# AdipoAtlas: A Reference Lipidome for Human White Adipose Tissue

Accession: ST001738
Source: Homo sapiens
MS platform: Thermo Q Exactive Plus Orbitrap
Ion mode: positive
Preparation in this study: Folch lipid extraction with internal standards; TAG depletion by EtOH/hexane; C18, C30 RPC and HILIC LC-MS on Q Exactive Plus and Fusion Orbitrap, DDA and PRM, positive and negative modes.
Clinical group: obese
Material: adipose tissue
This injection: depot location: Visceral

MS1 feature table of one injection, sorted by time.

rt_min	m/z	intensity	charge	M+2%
0.03	214.094	1.5e6	-	-
0.04	119.086	1.3e6	-	-
0.05	129.091	1.2e6	1	-
0.05	115.039	8.5e5	-	-
0.06	225.043	3.6e6	-	-
0.06	126.023	1.7e6	-	-
0.06	101.024	1.2e6	-	-
0.06	143.107	1.1e6	-	-
0.06	125.096	8.0e5	1	-
0.06	111.044	7.8e5	-	-
0.06	100.076	2.3e6	-	-
0.06	101.096	1.5e6	-	-
0.06	228.069	1.1e6	1	-
0.06	129.055	5.6e5	-	-
0.06	143.143	5.4e5	-	-
0.06	113.096	5.3e5	-	-
0.07	214.095	1.9e6	1	9
0.07	121.065	8.2e5	-	-
0.07	139.112	7.2e5	-	-
0.07	101.060	7.1e5	-	-
0.07	139.075	6.3e5	-	-
0.07	155.070	5.9e5	-	-
0.08	160.023	2.2e6	-	-
0.08	215.089	2.0e6	1	5
0.08	109.101	1.1e6	-	-
0.08	141.091	1.1e6	-	-
0.08	149.023	1.1e6	-	-
0.08	113.060	1.0e6	-	-
0.08	127.112	8.0e5	1	-
0.08	123.117	7.7e5	-	-
0.08	127.075	7.4e5	1	-
0.08	125.060	5.4e5	-	-
0.08	127.039	5.2e5	-	-
0.11	101.096	1.4e6	-	-
0.12	225.043	3.8e6	-	-
0.12	109.029	1.2e6	-	-
0.12	119.086	1.6e6	-	-
0.13	214.070	1.9e6	-	-
0.14	215.089	2.1e6	-	-
0.16	117.091	5.2e5	-	-
0.17	111.081	9.2e5	1	-
0.17	125.023	5.1e5	-	-
0.18	297.082	4.4e6	1	-
0.18	225.060	4.3e6	-	-
0.18	160.023	1.9e6	-	-
0.18	121.065	9.3e5	-	-
0.19	225.043	4.1e6	1	12
0.19	170.027	1.6e6	1	-
0.19	149.023	1.0e6	1	-
0.19	111.044	7.6e5	-	-
0.19	208.043	6.3e5	-	-
0.20	100.076	2.6e6	-	-
0.20	113.024	8.3e5	-	-
0.20	125.096	7.6e5	-	-
0.20	155.107	5.7e5	-	-
0.21	126.023	1.5e6	-	-
0.21	216.094	1.2e6	-	-
0.22	214.070	1.8e6	1	-
0.22	107.086	5.5e5	-	-
0.25	126.023	1.5e6	-	-
0.25	170.027	1.3e6	-	-
0.25	109.101	1.2e6	-	-
0.25	298.082	9.1e5	-	-
0.25	115.076	7.5e5	-	-
0.25	208.043	6.7e5	-	-
0.25	115.112	5.0e5	-	-
0.25	225.043	4.0e6	-	-
0.25	214.095	1.7e6	-	-
0.25	299.079	6.4e5	-	-
0.26	128.020	6.7e5	-	-
0.30	160.023	2.0e6	-	-
0.30	109.029	1.3e6	-	-
0.31	170.027	1.5e6	-	-
0.31	149.023	1.1e6	-	-
0.32	225.043	3.8e6	-	-
0.32	214.084	1.9e6	-	-
0.32	123.079	1.6e6	1	-
0.32	159.138	1.1e6	-	-
0.32	101.060	7.5e5	-	-
0.32	121.101	5.8e5	1	-
0.33	143.107	9.8e5	-	-
0.33	113.024	6.9e5	-	-
0.34	100.076	2.4e6	-	-
0.34	170.027	1.6e6	1	-
0.34	115.076	8.0e5	-	-
0.34	208.043	6.9e5	-	-
0.34	125.060	5.2e5	1	-
0.35	109.102	1.2e6	-	-
0.35	113.060	8.9e5	-	-
0.35	227.022	8.4e5	-	-
0.35	142.996	7.2e5	-	-
0.35	123.117	7.0e5	-	-
0.35	127.075	6.3e5	-	-
0.36	215.089	2.1e6	-	-
0.37	149.023	1.1e6	-	-
0.37	127.039	5.5e5	-	-
0.37	100.076	2.4e6	-	-
0.37	214.095	2.3e6	1	-
0.37	215.095	6.9e5	-	-
0.38	196.170	5.9e5	-	-
0.39	142.004	1.2e6	1	-
0.39	111.044	8.3e5	-	-
0.39	139.075	6.9e5	-	-
0.39	155.070	5.1e5	-	-
0.40	159.031	2.6e6	-	-
0.41	101.096	1.4e6	-	-
0.41	170.027	1.4e6	-	-
0.42	100.076	2.4e6	-	-
0.42	214.085	1.9e6	-	-
0.42	119.086	1.5e6	1	-
0.43	225.060	4.2e6	-	-
0.43	149.023	1.0e6	-	-
0.43	226.042	6.4e5	-	-
0.43	371.101	6.3e5	-	-
0.44	143.107	1.0e6	-	-
0.44	159.138	1.0e6	-	-
0.44	113.060	9.0e5	-	-
0.44	125.096	8.3e5	-	-
0.44	111.081	6.7e5	-	-
0.44	113.096	5.1e5	-	-
0.45	126.023	1.6e6	-	-
0.47	159.030	2.6e6	1	-
0.47	100.076	2.3e6	-	-
0.47	119.086	1.2e6	-	-
0.47	129.091	1.1e6	-	-
0.47	115.076	7.3e5	-	-
0.48	214.095	1.7e6	1	99
0.49	214.084	2.5e6	-	-
0.49	215.087	1.2e6	-	-
0.49	140.996	1.1e6	-	-
0.49	214.097	8.1e5	1	-
0.50	102.092	1.8e6	-	-
0.50	111.092	5.6e6	1	-
0.50	259.148	2.7e6	1	-
0.50	102.128	2.0e6	1	-
0.50	115.123	8.7e5	-	-
0.50	113.108	8.4e5	-	-
0.50	143.154	5.4e5	-	-
0.52	100.076	5.2e6	-	-
0.53	199.189	1.1e6	-	-
0.55	102.092	3.0e6	1	-
0.55	210.058	1.3e6	1	-
0.57	118.065	2.3e6	1	-
0.57	100.076	5.5e6	-	-
0.59	146.980	3.9e6	-	-
0.60	125.986	1.5e6	-	-
0.65	114.092	7.3e5	-	-
0.66	102.092	2.4e6	-	-
0.66	125.986	1.6e6	-	-
0.69	146.980	4.2e6	1	-
0.69	167.013	1.0e6	-	-
0.75	288.922	6.5e5	-	-
0.79	220.935	5.9e5	-	-
0.85	216.085	4.9e6	-	-
0.85	121.966	6.4e5	-	-
0.86	214.084	7.9e5	-	-
0.91	300.201	1.6e6	-	-
0.94	527.661	1.5e6	-	-
0.95	455.936	7.1e5	-	-
0.95	315.204	6.7e5	-	-
0.95	144.063	5.3e5	-	-
0.95	454.952	5.2e5	-	-
0.95	454.284	1.6e6	-	-
0.95	437.254	9.8e5	2	-
0.95	221.170	9.1e5	-	-
0.96	606.369	5.5e6	-	-
0.96	218.920	4.4e6	-	-
0.96	672.409	3.2e6	-	-
0.96	468.959	2.2e6	1	-
0.96	284.910	1.4e6	-	-
0.96	564.821	1.4e6	-	-
0.96	547.320	1.2e6	2	-
0.96	630.860	1.2e6	2	-
0.96	459.267	1.2e6	2	-
0.96	408.252	1.2e6	2	-
0.96	503.294	1.2e6	-	-
0.96	363.162	1.0e6	-	-
0.96	470.611	9.9e5	3	-
0.96	498.979	9.9e5	-	-
0.96	716.936	9.0e5	-	-
0.96	415.241	8.1e5	-	-
0.96	674.886	7.9e5	2	-
0.96	410.856	7.3e5	-	-
0.96	401.764	7.0e5	-	-
0.96	206.894	6.6e5	-	-
0.96	278.186	6.4e5	-	-
0.96	657.385	6.2e5	2	-
0.96	738.449	5.9e5	2	-
0.96	399.739	5.8e5	-	-
0.96	359.713	5.5e5	-	-
0.96	432.742	5.4e5	-	-
0.96	486.255	5.0e5	-	-
0.96	286.907	5.0e5	-	-
0.97	562.343	5.7e6	2	-
0.97	584.356	5.6e6	2	-
0.97	114.067	5.2e6	-	-
0.97	628.382	4.8e6	2	-
0.97	650.396	4.4e6	2	-
0.97	352.897	4.2e6	-	-
0.97	420.885	3.9e6	-	-
0.97	474.291	3.5e6	2	-
0.97	488.872	2.5e6	-	-
0.97	634.876	2.4e6	1	-
0.97	483.635	2.4e6	3	-
0.97	694.422	1.9e6	2	-
0.97	132.077	1.8e6	-	-
0.97	556.860	1.7e6	-	-
0.97	107.967	1.4e6	-	-
0.97	164.128	1.4e6	-	-
0.97	542.808	1.3e6	2	-
0.97	586.834	1.3e6	2	-
0.97	525.307	1.3e6	2	-
0.97	422.882	1.2e6	-	-
0.97	624.847	1.2e6	-	-
0.97	520.795	1.1e6	2	-
0.97	498.782	1.1e6	2	-
0.97	401.724	1.0e6	-	-
0.97	150.113	9.7e5	-	-
0.97	613.359	9.2e5	2	-
0.97	439.608	8.9e5	3	-
0.97	219.084	8.2e5	-	-
0.97	323.181	7.7e5	-	-
0.97	635.372	7.6e5	2	-
0.97	379.916	7.4e5	-	-
0.97	499.962	7.3e5	3	-
0.97	760.822	6.8e5	-	-
0.97	454.755	6.7e5	2	-
0.97	514.637	6.6e5	-	-
0.97	229.091	6.0e5	-	-
0.97	311.929	6.0e5	-	-
0.97	445.288	5.6e5	-	-
0.97	558.857	5.5e5	-	-
0.97	290.959	5.2e5	-	-
0.97	467.301	5.2e5	-	-
0.97	412.853	5.2e5	-	-
0.97	461.745	5.1e5	-	-
0.97	393.228	5.1e5	-	-
0.98	159.028	5.1e6	-	-
0.98	137.046	5.1e6	1	23
0.98	540.330	5.0e6	2	-
0.98	518.317	4.8e6	2	-
0.98	566.889	4.5e6	1	-
0.98	496.304	4.1e6	2	-
0.98	355.220	3.4e6	2	-
0.98	231.084	3.3e6	-	-
0.98	236.072	2.9e6	-	-
0.98	498.310	2.3e6	3	-
0.98	452.278	2.2e6	2	-
0.98	702.863	1.9e6	-	-
0.98	243.942	1.9e6	-	-
0.98	349.183	1.9e6	-	-
0.98	608.847	1.5e6	2	-
0.98	354.894	1.3e6	-	-
0.98	481.281	1.2e6	2	-
0.98	154.097	1.2e6	-	-
0.98	542.336	1.1e6	3	-
0.98	454.618	1.0e6	-	-
0.98	357.698	1.0e6	-	-
0.98	569.333	9.9e5	2	-
0.98	405.196	9.5e5	-	-
0.98	838.838	9.5e5	-	-
0.98	652.873	9.2e5	2	-
0.98	348.722	9.1e5	2	-
0.98	692.835	8.9e5	-	-
0.98	476.768	8.7e5	-	-
0.98	389.178	8.0e5	-	-
0.98	490.869	7.9e5	-	-
0.98	352.232	7.5e5	-	-
0.98	134.118	7.2e5	-	-
0.98	350.196	6.3e5	-	-
0.98	557.012	6.2e5	3	-
0.98	206.175	5.9e5	-	-
0.98	574.307	5.8e5	-	-
0.98	451.215	5.3e5	-	-
0.98	371.228	5.2e5	-	-
0.98	291.070	5.1e5	-	-
0.99	560.328	5.1e6	1	-
0.99	399.246	4.9e6	2	-
0.99	377.233	4.6e6	2	-
0.99	305.157	4.0e6	1	-
0.99	421.259	3.9e6	2	-
0.99	648.380	3.6e6	1	-
0.99	246.206	3.5e6	1	-
0.99	606.871	3.5e6	2	-
0.99	272.186	3.0e6	1	-
0.99	155.054	2.9e6	-	-
0.99	608.385	2.8e6	1	-
0.99	104.107	2.8e6	-	-
0.99	357.236	2.7e6	2	-
0.99	136.048	2.7e6	-	-
0.99	192.159	2.7e6	-	-
0.99	317.143	2.5e6	-	-
0.99	692.406	2.4e6	1	-
0.99	319.136	2.4e6	-	-
0.99	512.986	2.3e6	3	-
0.99	140.105	2.3e6	-	-
0.99	273.117	2.3e6	-	-
0.99	335.222	2.1e6	2	-
0.99	672.910	2.1e6	2	-
0.99	204.123	2.1e6	-	-
0.99	384.223	2.0e6	-	-
0.99	430.265	1.8e6	2	-
0.99	327.201	1.6e6	-	-
0.99	401.262	1.6e6	-	-
0.99	333.207	1.5e6	2	-
0.99	368.720	1.5e6	2	-
0.99	469.294	1.5e6	3	-
0.99	185.065	1.5e6	-	-
0.99	465.286	1.5e6	2	-
0.99	446.260	1.4e6	1	-
0.99	770.850	1.3e6	-	-
0.99	652.411	1.3e6	1	-
0.99	393.209	1.3e6	-	-
0.99	527.995	1.2e6	-	-
0.99	487.299	1.2e6	2	-
0.99	300.700	1.1e6	-	-
0.99	326.709	1.1e6	-	-
0.99	521.257	1.1e6	-	-
0.99	534.312	1.1e6	-	-
0.99	106.087	1.1e6	-	-
0.99	716.435	1.1e6	-	-
0.99	423.275	1.0e6	2	-
0.99	477.231	1.0e6	-	-
0.99	485.286	9.9e5	3	-
0.99	609.309	9.7e5	-	-
0.99	423.737	9.4e5	-	-
0.99	390.733	9.4e5	-	-
0.99	386.238	9.4e5	-	-
0.99	154.984	9.2e5	-	-
0.99	379.711	9.0e5	-	-
0.99	215.100	9.0e5	-	-
0.99	194.118	9.0e5	-	-
0.99	433.204	8.9e5	-	-
0.99	565.323	8.9e5	-	-
0.99	591.346	8.4e5	2	-
0.99	407.189	8.2e5	-	-
0.99	481.262	8.1e5	-	-
0.99	184.108	8.0e5	-	-
0.99	367.207	7.6e5	-	-
0.99	780.458	7.4e5	-	-
0.99	181.010	7.3e5	-	-
0.99	100.113	7.1e5	-	-
0.99	696.437	6.8e5	-	-
0.99	569.315	6.8e5	-	-
0.99	242.925	6.8e5	-	-
0.99	653.335	6.7e5	-	-
0.99	337.700	6.5e5	-	-
0.99	622.364	6.4e5	-	-
0.99	335.685	6.3e5	-	-
0.99	525.288	6.3e5	-	-
0.99	447.904	6.1e5	-	-
0.99	313.209	6.1e5	-	-
0.99	255.226	6.0e5	-	-
0.99	487.791	5.9e5	-	-
0.99	177.112	5.6e5	-	-
0.99	530.281	5.2e5	-	-
0.99	505.771	5.1e5	-	-
0.99	527.784	5.0e5	-	-
1.00	520.333	5.5e6	1	-
1.00	604.354	5.1e6	1	-
1.00	256.175	5.0e6	1	-
1.00	283.175	4.9e6	1	-
1.00	564.359	4.6e6	1	-
1.00	516.302	4.5e6	1	-
1.00	314.181	4.3e6	1	-
1.00	472.275	3.9e6	1	-
1.00	275.110	3.7e6	1	-
1.00	358.207	3.3e6	1	-
1.00	443.272	2.7e6	2	-
1.00	428.249	2.6e6	1	-
1.00	235.238	2.5e6	-	-
1.00	402.233	2.4e6	1	-
1.00	361.169	2.3e6	-	-
1.00	253.128	2.3e6	-	-
1.00	379.249	2.2e6	2	-
1.00	228.121	1.9e6	-	-
1.00	162.112	1.8e6	-	-
1.00	346.707	1.7e6	2	-
1.00	453.343	1.4e6	-	-
1.00	599.390	1.3e6	-	-
1.00	490.286	1.3e6	-	-
1.00	297.154	1.3e6	-	-
1.00	736.432	1.2e6	1	-
1.00	651.399	1.2e6	-	-
1.00	565.283	1.1e6	-	-
1.00	578.338	1.0e6	-	-
1.00	345.152	9.7e5	-	-
1.00	437.236	9.5e5	-	-
1.00	340.197	9.5e5	-	-
1.00	132.102	8.8e5	-	-
1.00	324.694	8.5e5	-	-
1.00	460.254	8.2e5	-	-
1.00	360.238	7.7e5	-	-
1.00	150.104	7.2e5	-	-
1.00	503.795	6.7e5	-	-
1.00	166.086	6.6e5	-	-
1.00	140.068	5.7e5	-	-
1.00	528.330	5.7e5	-	-
1.00	268.106	5.7e5	-	-
1.00	135.059	5.5e5	-	-
